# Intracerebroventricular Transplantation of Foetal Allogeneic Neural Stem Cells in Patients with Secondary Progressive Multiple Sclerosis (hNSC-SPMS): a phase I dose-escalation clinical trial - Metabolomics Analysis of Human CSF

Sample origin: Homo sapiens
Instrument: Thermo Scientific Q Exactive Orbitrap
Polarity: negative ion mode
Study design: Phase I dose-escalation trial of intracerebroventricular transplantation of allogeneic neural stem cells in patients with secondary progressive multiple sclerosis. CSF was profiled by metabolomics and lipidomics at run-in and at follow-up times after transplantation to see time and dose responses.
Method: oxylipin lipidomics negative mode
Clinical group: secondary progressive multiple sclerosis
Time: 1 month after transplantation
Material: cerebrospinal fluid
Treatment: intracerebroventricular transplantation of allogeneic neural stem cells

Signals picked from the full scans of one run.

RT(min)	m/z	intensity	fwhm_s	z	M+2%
4.41	165.815	1.7e5	2	-	-
4.41	477.129	1.4e5	2	1	-
4.41	358.993	1.4e5	1	-	-
4.41	132.976	1.2e5	2	-	-
4.41	166.810	1.1e5	3	-	-
4.41	152.967	1.1e5	3	-	-
4.41	150.811	8.7e4	2	-	-
4.41	267.197	7.1e4	3	-	-
4.41	166.263	2.4e5	2	-	-
4.41	168.019	1.7e5	3	-	-
4.41	233.028	1.0e5	4	-	-
4.41	657.158	5.2e4	3	-	-
4.41	291.160	4.9e4	4	-	-
4.41	213.025	4.9e4	4	-	-
4.42	221.154	2.7e5	3	-	-
4.42	512.299	2.4e5	2	-	-
4.42	449.254	1.3e5	2	-	-
4.42	562.315	9.9e4	2	-	-
4.42	106.040	7.5e4	3	-	-
4.42	447.081	6.7e4	1	-	-
4.42	451.022	5.3e4	2	-	-
4.42	138.055	4.4e4	2	-	-
4.43	593.122	7.9e4	24	1	-
4.43	349.236	7.1e4	2	-	-
4.43	499.072	5.6e4	2	-	-
4.43	270.216	2.7e4	2	-	-
4.43	250.145	1.5e5	2	-	-
4.43	446.086	8.6e4	4	-	-
4.43	162.893	6.1e4	3	-	-
4.43	160.892	4.6e4	2	-	-
4.43	215.009	4.2e4	2	-	-
4.43	729.365	4.0e4	1	-	-
4.43	124.050	3.6e4	1	-	-
4.43	108.044	3.2e4	2	-	-
4.43	323.220	3.2e4	2	-	-
4.43	167.082	2.9e4	2	-	-
4.44	379.156	3.2e5	7	1	-
4.44	635.037	1.5e5	2	1	87
4.44	277.184	1.1e5	2	-	-
4.44	399.275	7.9e4	2	-	-
4.44	146.982	6.4e4	23	-	-
4.44	151.050	6.2e4	23	-	-
4.44	411.158	4.9e4	2	-	-
4.44	524.062	4.9e4	1	-	-
4.44	583.138	4.8e4	3	-	-
4.44	411.019	4.8e4	1	-	-
4.44	499.090	4.4e4	2	-	-
4.44	181.097	4.4e4	2	-	-
4.44	148.051	3.9e4	2	-	-
4.44	134.893	3.1e4	2	-	-
4.44	192.928	2.7e4	2	-	-
4.44	541.037	2.6e4	1	-	-
4.44	645.066	2.5e5	4	1	47
4.44	409.272	6.7e4	2	-	-
4.44	203.060	5.8e4	3	-	-
4.44	183.011	3.9e4	6	-	-
4.44	249.978	3.4e4	1	-	-
4.44	131.034	3.1e4	2	-	-
4.44	229.144	3.0e4	2	-	-
4.44	112.039	2.9e4	2	-	-
4.44	185.081	2.5e4	1	-	-
4.45	107.024	3.9e4	2	-	-
4.46	389.870	1.3e5	2	-	-
4.46	473.029	8.9e4	3	-	-
4.46	171.027	8.1e4	23	-	-
4.46	102.955	7.5e4	5	-	-
4.46	493.999	7.3e4	2	-	-
4.46	485.056	6.7e4	2	-	-
4.46	159.978	3.5e4	22	-	-
4.47	503.069	2.8e5	3	1	16
4.47	701.253	2.4e5	3	1	34
4.47	232.924	2.4e5	2	-	-
4.47	465.092	2.3e5	3	1	17
4.47	761.150	2.1e5	2	-	-
4.47	274.972	1.5e5	2	-	-
4.47	305.964	1.3e5	2	-	-
4.47	457.051	1.2e5	3	1	-
4.47	363.042	1.2e5	3	-	-
4.47	717.105	9.9e4	2	1	-
4.47	266.963	7.3e4	3	-	-
4.47	491.107	7.0e4	2	-	-
4.47	233.924	6.4e4	1	-	-
4.47	128.958	5.6e4	2	-	-
4.47	519.140	4.8e4	3	-	-
4.47	154.946	4.3e4	2	-	-
4.47	347.012	3.0e5	2	-	-
4.47	301.006	2.3e5	3	-	-
4.47	452.072	2.3e5	3	1	31
4.47	539.094	2.2e5	2	1	-
4.47	350.971	2.2e5	2	-	-
4.47	226.986	2.1e5	3	-	-
4.47	208.975	2.1e5	3	-	-
4.47	689.111	2.1e5	2	1	42
4.47	762.151	1.8e5	2	1	-
4.47	465.055	1.7e5	2	1	32
4.47	507.139	1.6e5	3	1	-
4.47	103.039	1.5e5	3	-	-
4.47	244.997	1.3e5	2	-	-
4.47	361.081	1.2e5	3	-	-
4.47	417.071	1.2e5	3	-	-
4.47	488.108	1.2e5	3	-	-
4.47	634.015	1.1e5	3	-	-
4.47	491.090	1.0e5	2	-	-
4.47	306.961	1.0e5	2	-	-
4.47	487.054	9.9e4	3	-	-
4.47	667.048	9.6e4	2	1	-
4.47	505.052	7.4e4	8	-	-
4.47	474.094	7.4e4	3	-	-
4.47	388.866	7.4e4	3	-	-
4.47	530.004	6.5e4	2	-	-
4.47	569.067	6.2e4	4	-	-
4.47	507.104	5.5e4	3	-	-
4.47	443.012	5.2e4	4	-	-
4.47	102.779	5.1e4	2	-	-
4.47	480.973	4.9e4	2	-	-
4.47	421.032	4.9e4	3	-	-
4.47	535.135	4.8e4	2	-	-
4.47	558.990	4.6e4	4	-	-
4.48	477.093	3.1e5	3	1	-
4.48	302.985	1.4e5	2	-	-
4.48	527.020	1.3e5	2	-	-
4.48	433.013	1.1e5	4	-	-
4.48	483.059	7.3e4	3	-	-
4.48	641.108	5.8e4	3	-	-
4.48	469.044	5.2e4	3	-	-
4.48	489.002	5.1e4	4	-	-
4.48	148.979	3.1e4	3	-	-
4.48	397.226	2.1e5	3	-	-
4.48	525.039	7.4e4	3	-	-
4.48	582.141	7.2e4	24	-	-
4.48	380.001	7.1e4	2	-	-
4.48	503.049	7.0e4	3	-	-
4.48	489.110	6.3e4	3	-	-
4.48	369.127	6.1e4	7	-	-
4.48	431.124	4.2e4	3	-	-
4.48	593.040	3.7e4	3	-	-
4.49	421.227	2.9e5	2	1	-
4.49	441.252	1.7e5	2	-	-
4.49	180.972	1.1e5	5	-	-
4.49	501.051	1.1e5	4	-	-
4.49	583.433	9.5e4	4	1	-
4.49	287.044	8.8e4	3	-	-
4.49	615.354	8.2e4	1	-	-
4.49	314.168	5.2e4	2	-	-
4.49	133.040	4.0e4	13	-	-
4.49	141.066	3.5e4	20	-	-
4.49	523.062	1.6e5	3	1	-
4.49	181.097	3.7e4	19	-	-
4.49	163.087	3.1e4	12	-	-
4.50	316.075	3.5e4	7	-	-
4.50	112.039	2.8e4	19	-	-
4.50	118.926	2.3e4	19	-	-
4.50	409.273	8.5e4	2	-	-
4.50	313.238	8.4e4	3	-	-
4.50	388.284	5.8e4	2	-	-
4.50	729.479	5.1e4	2	-	-
4.50	255.197	5.0e4	20	-	-
4.50	157.050	2.3e4	18	-	-
4.50	124.050	2.2e4	9	-	-
4.51	493.071	5.0e4	4	1	-
4.51	145.086	4.2e4	20	-	-
4.51	657.158	3.9e4	19	-	-
4.51	464.077	2.7e4	2	-	-
4.51	606.303	2.4e4	2	-	-
4.51	127.037	2.2e4	17	-	-
4.51	538.315	2.1e5	3	1	-
4.51	463.077	5.1e4	2	-	-
4.51	479.018	3.6e4	2	-	-
4.51	125.034	3.1e4	18	-	-
4.51	182.082	2.7e4	17	-	-
4.51	478.294	2.7e4	2	-	-
4.52	447.064	2.9e5	5	1	-
4.52	409.022	1.1e5	4	1	51
4.52	619.289	6.1e4	3	-	-
4.52	423.044	4.3e4	2	-	-
4.52	270.216	3.6e4	4	-	-
4.52	223.376	2.9e4	2	-	-
4.53	291.200	8.5e4	4	-	-
4.53	414.322	5.0e4	2	-	-
4.53	253.217	3.2e4	7	-	-
4.53	187.133	2.9e4	18	-	-
4.53	215.165	2.3e4	16	-	-
4.53	439.153	2.3e4	13	-	-
4.53	588.331	1.5e5	3	1	-
4.53	271.228	9.2e4	4	1	-
4.53	345.132	5.1e4	3	-	-
4.53	178.098	4.2e4	19	-	-
4.53	313.043	3.9e4	4	-	-
4.54	138.055	3.3e4	19	-	-
4.54	501.070	2.7e4	2	-	-
4.55	341.270	7.1e4	2	-	-
4.55	249.978	5.1e4	18	-	-
4.55	499.072	3.0e4	3	-	-
4.55	167.082	2.9e4	19	-	-
4.55	327.094	2.7e4	2	-	-
4.55	185.081	2.7e4	18	-	-
4.55	105.044	2.6e4	18	-	-
4.55	267.197	2.4e4	5	-	-
4.55	136.050	2.3e4	17	-	-
4.55	687.412	2.3e4	2	-	-
